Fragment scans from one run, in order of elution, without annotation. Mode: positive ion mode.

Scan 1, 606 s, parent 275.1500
m/e	Height
67.054	6
69.070	6
85.064	8
91.054	7
105.069	10
107.084	6
121.066	26
131.084	6
133.100	15
135.082	7
145.066	5
145.103	6
146.071	10
147.078	24
157.098	4
158.074	5
159.081	23
160.084	7
161.096	100
162.099	13
171.080	4
173.098	22
175.112	37
176.120	7
185.100	5
186.102	5
187.112	5
215.140	5

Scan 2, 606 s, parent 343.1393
m/e	Height
81.069	11
95.085	39
147.081	6
159.082	27
173.092	6
175.074	6
183.079	6
189.055	14
191.073	19
203.071	16
213.123	9
215.077	8
215.148	6
217.083	9
221.076	5
227.112	8
229.087	8
231.065	44
232.062	5
243.068	24
244.072	100
245.077	21
251.132	7
269.114	12
279.167	7
325.145	28
326.153	8
327.158	9

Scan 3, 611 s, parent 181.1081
m/e	Height
69.068	17
77.041	16
79.053	46
81.070	23
83.048	15
85.082	9
91.054	37
93.070	89
94.079	7
95.049	10
95.085	55
97.065	9
105.071	19
107.086	85
108.089	9
111.080	12
119.086	22
120.096	8
121.065	34
121.101	43
135.077	12
135.116	100
136.118	12
139.075	15
145.100	13
145.131	8
148.087	9
163.110	26

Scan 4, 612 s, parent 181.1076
m/e	Height
67.053	26
69.068	19
77.038	15
79.054	44
81.070	33
83.085	8
91.055	38
93.069	90
94.073	8
95.085	38
97.063	19
105.070	27
107.048	15
107.086	100
108.091	8
109.098	11
111.045	9
111.079	13
119.087	26
121.064	22
121.103	48
125.058	10
135.080	8
135.118	76
136.121	19
139.077	11
145.100	18
163.111	26

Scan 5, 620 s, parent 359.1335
m/e	Height
95.086	6
151.041	1
178.066	1
231.065	13
232.070	1
245.079	2
269.046	1
285.038	3
297.039	18
298.044	2
300.061	4
303.049	32
304.056	2
307.135	1
311.056	5
313.035	2
316.056	3
317.063	2
318.074	1
325.142	2
327.044	2
328.057	58
329.064	12
331.044	30
332.052	3
345.060	69
346.068	100
347.070	9

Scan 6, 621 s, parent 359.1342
m/e	Height
95.086	17
151.039	2
231.065	23
232.068	4
243.063	2
244.071	2
245.080	3
269.045	2
279.139	2
285.036	3
297.038	19
298.043	3
300.061	5
303.049	29
304.054	2
311.056	5
313.034	3
316.055	2
325.144	5
327.047	2
327.119	2
328.058	58
329.065	10
331.043	37
332.049	6
345.061	66
346.068	100
347.069	9

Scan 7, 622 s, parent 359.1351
m/e	Height
67.054	2
95.085	27
96.089	2
227.070	2
231.065	38
232.068	3
245.082	5
269.043	2
285.037	3
297.038	15
298.040	2
300.061	5
303.053	28
304.050	2
307.135	2
311.054	5
313.035	2
316.048	2
317.060	2
325.142	5
327.053	2
328.057	58
329.064	12
331.045	30
332.044	3
345.060	61
346.067	100
347.070	5

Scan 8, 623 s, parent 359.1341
m/e	Height
67.054	5
95.086	33
227.073	3
231.065	51
232.071	5
243.067	4
244.077	5
245.080	8
269.085	4
279.133	3
297.039	20
300.061	9
303.051	29
304.055	3
307.139	3
311.052	4
313.024	3
316.068	3
325.145	10
326.135	3
327.126	2
328.058	51
329.062	13
331.046	29
332.047	3
345.060	60
346.066	100
347.075	9

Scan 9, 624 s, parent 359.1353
m/e	Height
67.054	6
95.085	40
96.089	5
227.075	3
231.064	44
232.068	6
244.069	4
245.082	7
269.053	3
283.093	3
297.038	18
298.051	4
300.062	4
303.052	30
307.136	3
311.057	7
313.030	4
317.062	3
325.141	9
326.146	4
327.122	4
328.059	44
329.064	9
331.043	38
345.059	71
346.067	100
347.064	9
347.104	5

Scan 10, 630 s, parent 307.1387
m/e	Height
81.069	7
145.064	6
147.077	9
159.083	10
161.096	9
171.082	28
173.084	6
177.054	8
185.095	32
187.073	6
189.055	18
191.072	25
198.104	12
199.113	16
201.127	11
203.077	11
205.086	8
215.071	60
216.078	10
227.146	52
228.145	9
229.084	21
245.119	9
253.130	17
271.132	100
272.139	9
289.143	25
290.150	8

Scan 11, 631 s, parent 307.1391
m/e	Height
81.070	14
85.063	7
147.081	19
159.079	25
161.097	15
171.082	44
172.084	9
185.094	34
189.053	23
191.071	33
198.105	16
199.110	26
201.060	7
201.123	12
203.069	26
215.068	83
216.072	13
216.109	8
217.086	12
227.143	56
228.143	16
229.086	21
243.104	8
245.118	13
253.125	9
271.134	100
272.137	21
289.140	35

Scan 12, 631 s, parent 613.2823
m/e	Height
199.062	3
271.133	9
289.143	100
290.142	22
291.145	4
307.150	20
308.163	8

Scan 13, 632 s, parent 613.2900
m/e	Height
271.133	6
272.147	3
289.144	100
290.148	18
291.148	3
307.155	27
308.155	5
500.055	4

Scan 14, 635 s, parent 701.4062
m/e	Height
259.135	2
271.198	2
301.218	5
315.195	100
316.198	22
317.202	4
333.206	56
334.209	12
335.214	2
351.217	2
354.289	1

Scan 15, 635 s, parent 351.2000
m/e	Height
99.080	9
121.085	4
161.097	22
173.101	9
174.094	5
175.110	100
199.115	11
203.142	16
203.192	5
215.140	13
215.170	9
227.144	5
273.245	7
283.204	11
298.232	6
301.233	5

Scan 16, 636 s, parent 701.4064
m/e	Height
301.218	5
315.195	100
316.200	17
317.201	3
333.205	63
334.208	15
335.210	1
351.210	2

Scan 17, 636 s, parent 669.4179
m/e	Height
85.064	6
109.106	5
111.129	8
135.081	6
175.111	24
273.219	35
274.216	6
283.205	30
301.214	30
302.214	14
315.197	9
334.201	6
341.240	5
541.323	8
583.414	7
597.397	11
598.408	6
615.407	100
616.407	57
617.400	14
617.497	6

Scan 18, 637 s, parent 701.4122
m/e	Height
205.094	1
259.135	1
271.203	2
272.211	1
301.212	4
315.194	100
315.384	1
316.198	23
317.197	2
317.233	2
333.205	71
333.345	1
334.211	17
335.209	4
336.342	1
351.221	2
354.254	2

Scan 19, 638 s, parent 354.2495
m/e	Height
69.070	16
71.049	6
84.865	5
99.081	5
109.103	7
111.123	6
121.067	7
135.081	9
161.096	30
171.080	8
173.096	14
175.112	100
176.116	26
185.099	9
189.127	14
190.125	6
199.115	14
203.142	28
215.140	14
227.135	5
269.167	5
273.220	9
281.138	5
283.208	9
283.263	7

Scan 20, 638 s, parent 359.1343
m/e	Height
83.014	3
161.038	3
171.081	3
199.056	3
229.044	4
230.076	3
231.067	4
232.083	3
243.066	23
244.073	100
245.076	26
255.101	3
256.072	5
257.077	3
259.051	2
279.161	3
297.040	3
297.177	3
301.102	4
303.048	8
313.142	2
316.040	3
328.057	7
329.059	6
331.046	8
331.107	4
345.059	18
346.069	20

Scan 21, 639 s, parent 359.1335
m/e	Height
96.092	2
115.051	3
172.079	2
216.112	3
217.064	3
232.055	3
243.070	20
244.073	100
245.083	10
256.066	2
257.096	2
271.107	2
287.102	3
301.111	5
301.941	2
303.048	4
325.188	3
328.060	7
329.074	3
331.042	5
345.059	5
346.069	11

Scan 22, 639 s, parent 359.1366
m/e	Height
83.013	2
173.089	2
210.091	2
213.135	2
216.064	2
230.061	2
231.065	3
243.065	20
244.073	100
245.076	20
256.070	2
283.135	2
297.034	2
300.056	2
301.127	2
302.100	2
303.044	2
328.061	8
331.057	3
345.057	6
346.066	12
346.193	2

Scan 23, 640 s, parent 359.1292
m/e	Height
97.063	4
205.080	3
229.047	3
231.070	4
240.186	3
243.065	14
244.074	100
245.076	20
256.068	6
301.102	9
303.067	5
327.172	3
328.055	13
331.051	5
345.057	13
345.101	6
346.075	12

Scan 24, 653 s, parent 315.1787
m/e	Height
108.021	2
121.027	1
136.015	2
161.095	3
226.060	2
254.057	54
255.061	8
271.058	3
282.052	100
283.055	18
284.058	3
285.037	2
297.073	1
299.053	5
300.061	55
301.067	9
302.066	2

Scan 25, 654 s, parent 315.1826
m/e	Height
108.021	2
119.046	2
133.067	1
136.015	2
147.081	2
159.080	3
161.096	9
162.104	2
173.098	2
175.103	2
187.112	1
189.091	5
190.087	1
203.069	1
215.144	3
226.062	3
254.056	52
255.061	7
256.058	1
270.052	2
271.057	5
282.052	100
283.058	14
284.056	2
285.041	2
299.052	8
300.061	56
301.065	10

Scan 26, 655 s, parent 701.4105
m/e	Height
271.210	4
315.193	100
316.195	22
317.208	4
333.205	52
334.210	11
335.205	2
351.221	2
373.196	2

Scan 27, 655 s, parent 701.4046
m/e	Height
205.079	1
232.134	1
259.117	1
259.196	1
269.205	2
271.203	2
313.167	2
315.194	100
316.199	19
316.292	2
317.200	2
317.244	2
333.206	56
334.207	13
334.311	1
351.238	2
353.747	1
651.315	1

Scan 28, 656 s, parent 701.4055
m/e	Height
271.207	2
315.195	100
316.197	25
317.191	2
333.205	54
334.204	8
335.211	1
351.211	2
395.438	1

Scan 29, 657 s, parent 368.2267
m/e	Height
159.169	6
161.098	6
165.068	5
173.078	5
175.077	5
189.092	26
190.111	7
203.119	7
205.079	9
215.146	26
217.096	6
231.123	5
245.118	6
246.137	5
253.119	6
259.132	7
259.204	9
271.205	54
272.216	10
273.154	8
315.196	100
315.387	5
316.193	12
333.206	25
333.295	10
334.207	16
335.201	6

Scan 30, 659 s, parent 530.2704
m/e	Height
130.071	6
216.102	100
217.109	10
326.327	6
513.415	6

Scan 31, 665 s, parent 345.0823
m/e	Height
177.045	6
217.130	5
219.054	5
226.141	6
245.105	6
257.106	6
271.132	8
276.202	5
284.065	17
285.085	8
302.060	5
312.058	56
312.209	5
313.068	9
315.050	13
329.071	5
330.073	100
331.079	15

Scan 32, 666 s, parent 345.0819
m/e	Height
99.041	2
168.005	2
219.068	2
271.117	2
284.068	22
285.066	3
286.068	3
287.048	2
301.057	2
312.063	61
313.065	15
314.069	3
315.050	3
329.065	4
330.072	100
330.211	3
331.074	18
332.079	3

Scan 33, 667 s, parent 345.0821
m/e	Height
148.068	1
197.176	1
269.047	1
284.068	20
285.071	6
286.083	1
301.073	3
302.081	1
311.817	1
312.064	61
313.068	16
314.068	2
315.049	3
329.073	3
330.072	100
331.074	20
332.081	3

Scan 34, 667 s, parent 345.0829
m/e	Height
136.013	2
284.070	28
285.069	6
286.064	1
300.061	2
301.066	2
312.063	69
313.067	14
314.072	2
315.043	4
316.045	2
329.063	3
330.073	100
331.080	15
332.073	2

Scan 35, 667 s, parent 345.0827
m/e	Height
269.043	1
284.067	28
284.154	1
285.071	6
300.076	1
301.075	1
312.063	63
313.065	14
314.064	2
315.045	3
329.066	4
330.073	100
331.077	16
332.081	3

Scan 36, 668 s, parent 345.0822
m/e	Height
284.068	28
285.068	4
312.063	73
313.065	13
314.069	2
315.051	3
329.071	3
330.073	100
331.075	15
332.081	2

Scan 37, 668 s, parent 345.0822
m/e	Height
284.068	28
285.070	5
301.071	1
312.062	69
313.068	12
315.049	2
329.065	3
330.072	100
331.076	17
332.076	2

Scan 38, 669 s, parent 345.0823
m/e	Height
256.072	1
284.068	29
285.069	5
301.068	2
312.062	72
313.066	11
314.067	2
315.049	3
329.066	3
330.072	100
331.076	17
332.082	1

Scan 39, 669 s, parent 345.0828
m/e	Height
151.037	1
269.041	2
284.067	30
285.070	5
297.042	1
300.063	2
301.068	2
312.062	82
313.066	13
314.068	3
315.055	4
329.066	3
330.074	100
331.077	17
332.079	2

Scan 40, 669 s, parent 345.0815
m/e	Height
284.069	31
285.070	5
301.068	2
312.062	81
313.067	13
314.064	2
315.050	3
329.066	3
330.073	100
331.076	20
332.077	2

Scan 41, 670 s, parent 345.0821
m/e	Height
148.052	1
284.068	32
285.073	4
300.062	2
301.069	1
312.063	77
313.064	13
314.066	2
315.049	3
329.065	3
330.073	100
331.077	14
332.074	2

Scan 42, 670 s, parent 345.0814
m/e	Height
284.069	34
285.071	4
286.073	2
301.071	2
312.063	84
313.064	15
314.070	2
315.051	3
316.059	1
329.067	2
330.074	100
331.079	16
332.077	2

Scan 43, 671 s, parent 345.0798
m/e	Height
108.019	1
148.052	1
284.068	32
285.072	6
297.038	2
301.077	1
312.062	80
313.065	12
314.068	2
315.048	4
329.066	2
330.073	100
331.077	15
332.075	2

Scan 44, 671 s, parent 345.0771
m/e	Height
148.049	1
284.069	34
285.072	5
286.069	1
301.070	1
302.078	1
312.063	81
313.066	13
314.068	2
315.054	4
316.056	1
329.068	4
330.074	100
331.076	17
332.084	2

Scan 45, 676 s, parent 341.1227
m/e	Height
69.033	32
83.014	9
93.070	5
97.066	21
173.064	6
227.082	5
227.110	8
228.086	7
229.081	5
231.061	39
232.067	5
243.057	5
244.072	15
245.079	100
245.143	6
246.079	10
247.105	5
255.086	12
257.083	18
258.085	6
277.117	6
295.092	5
323.129	7
324.171	5

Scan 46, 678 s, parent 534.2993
m/e	Height
86.096	7
104.107	90
133.102	6
184.072	88
185.077	5
498.282	11
499.336	7
516.307	100
517.315	34
518.310	8

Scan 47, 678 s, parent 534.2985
m/e	Height
86.098	11
104.107	76
139.112	6
184.071	100
185.077	12
498.292	10
516.312	82
517.303	39
518.311	5

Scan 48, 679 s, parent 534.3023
m/e	Height
86.092	8
104.106	95
105.110	5
184.072	100
185.066	6
258.106	5
516.306	72
516.491	7
517.313	28
518.307	7

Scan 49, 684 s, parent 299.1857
m/e	Height
161.092	6
184.108	7
185.103	13
196.082	9
197.091	28
198.100	7
207.111	8
211.113	27
212.141	9
213.131	16
223.109	15
225.129	59
226.131	14
238.136	28
239.145	83
240.150	12
252.152	8
253.148	9
255.138	7
263.178	7
266.165	12
267.158	7
268.152	6
281.189	100
281.304	6
282.195	45

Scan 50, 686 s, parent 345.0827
m/e	Height
147.118	4
163.078	4
167.058	5
183.042	4
184.089	4
227.096	6
231.108	4
245.111	8
269.051	11
270.048	6
284.070	22
285.068	6
287.057	26
288.068	6
295.058	20
296.073	4
299.071	4
301.073	4
311.062	24
311.159	4
312.064	100
313.069	21
314.094	4
315.055	17
329.065	56
330.073	100
331.072	23
332.070	7

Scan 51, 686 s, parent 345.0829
m/e	Height
121.029	4
266.058	4
269.044	9
283.055	4
284.067	25
285.072	4
285.113	3
287.054	37
288.059	5
294.059	4
295.056	21
295.103	6
296.063	5
297.034	6
300.069	9
301.071	5
311.053	31
312.062	100
313.063	23
314.067	7
315.050	14
316.052	4
326.087	3
329.064	53
330.070	90
330.218	3
331.078	15
331.135	5

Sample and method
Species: Eremophila neglecta
MS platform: micrOTOF-Q II
Preparation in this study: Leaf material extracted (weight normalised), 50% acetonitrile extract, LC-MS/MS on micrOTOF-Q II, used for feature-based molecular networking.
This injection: material: leaf extract; phylogenetic clade: h; setting: eremean
Dataset: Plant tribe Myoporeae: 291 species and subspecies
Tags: Eremophila, Scrophulariaceae, Myoporeae, diterpenoid, serrulatane, viscidane
